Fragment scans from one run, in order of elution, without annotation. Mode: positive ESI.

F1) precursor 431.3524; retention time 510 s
strong (>30%): 98.985 167.070 431.348
medium (5-30%): 99.116 121.064 137.061 147.083 151.073 163.115 164.045 165.091 168.073 178.062 179.072 179.108 188.084 191.076 193.088 197.189 203.098 207.138 221.118 221.152 223.149 227.190 249.159 283.260 292.207 413.496 429.323 429.375
weak (<5%): 81.069 83.086 85.093 136.078 277.164

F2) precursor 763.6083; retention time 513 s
strong (>30%): 763.608
medium (5-30%): 87.042 159.115 167.070 189.098 283.262 309.277 760.671
weak (<5%): 88.049 111.115 117.089 119.087 121.102 123.114 125.008 132.102 146.115 173.121 175.138 183.114 190.139 202.173 227.203 232.161 233.170 256.239 275.172 284.271 407.311 424.328 449.935 540.873 541.494 563.364 750.509 761.673

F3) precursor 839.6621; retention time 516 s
strong (>30%): 839.659
medium (5-30%): 117.091 175.134 283.264 311.293
weak (<5%): 87.045 108.086 115.080 118.094 119.099 159.142 193.063 204.126 215.152 234.989 269.096 269.246 284.269 297.280 298.283 312.292 334.364 339.334 460.331 467.265 523.394 546.376 735.482 831.167 835.526 835.652 835.699 836.563 836.670 836.723 837.690

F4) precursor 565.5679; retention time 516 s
strong (>30%): 282.280 299.306 310.313 327.336 565.571
medium (5-30%): 170.155 281.296 283.280 300.315 309.328 311.315
weak (<5%): 81.072 99.084 107.087 109.067 166.120 193.103 198.806 203.179 205.155 206.160 264.274 328.359 392.256 453.252 546.496 561.991 562.325

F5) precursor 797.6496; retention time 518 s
strong (>30%): 797.648
medium (5-30%): 117.091 156.102 175.133 311.292 312.302 795.634
weak (<5%): 89.054 108.082 115.117 139.107 142.090 177.158 200.128 215.137 219.175 232.154 260.184 283.256 284.267 285.872 297.287 298.291 322.210 379.275 407.986 420.302 505.320 510.264 520.333 531.954 679.464 793.615 794.498 794.617 795.540

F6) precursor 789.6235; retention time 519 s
strong (>30%): 789.624
medium (5-30%): 87.045 115.075 117.090 175.134 309.285 311.293
weak (<5%): 91.066 99.080 108.085 116.068 137.029 137.109 157.121 170.115 176.144 184.072 185.145 191.984 197.087 207.215 227.167 233.178 273.195 274.195 283.260 284.306 297.267 339.301 386.258 403.276 430.288 507.360 554.476 785.549 786.666

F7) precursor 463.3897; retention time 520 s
strong (>30%): 98.985
medium (5-30%): 85.102 97.102 99.989 111.120 116.996 151.077 157.098 269.075 311.291 323.271 351.281 375.086 427.430
weak (<5%): 433.360 435.300

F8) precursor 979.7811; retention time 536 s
strong (>30%): 283.264 311.295
medium (5-30%): 284.266 312.299 339.328
weak (<5%): 313.299

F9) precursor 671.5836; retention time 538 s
strong (>30%): 283.262
medium (5-30%): 255.233 284.269 311.294
weak (<5%): 175.133 312.294

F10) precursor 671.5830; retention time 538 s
strong (>30%): 283.263
medium (5-30%): 255.230 284.267 311.295 312.296

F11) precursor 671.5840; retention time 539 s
strong (>30%): 283.263
medium (5-30%): 255.232 284.267 311.294
weak (<5%): 175.135 312.292

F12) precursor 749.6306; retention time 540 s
strong (>30%): 749.626
medium (5-30%): 283.262 311.297
weak (<5%): 81.069 87.043 89.062 93.071 95.088 99.077 108.086 117.095 135.040 146.110 149.129 157.102 175.155 183.214 184.103 189.090 227.196 244.177 253.147 262.193 284.264 312.299 313.298 315.286 339.329 393.251 468.385 733.440 745.594 746.597 746.956 747.522 747.615

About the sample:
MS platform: maXis
Run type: blank
Method: RP C18 LC-MS/MS positive, maXis qTOF
Data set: AMG 500 antibiotics 09222016
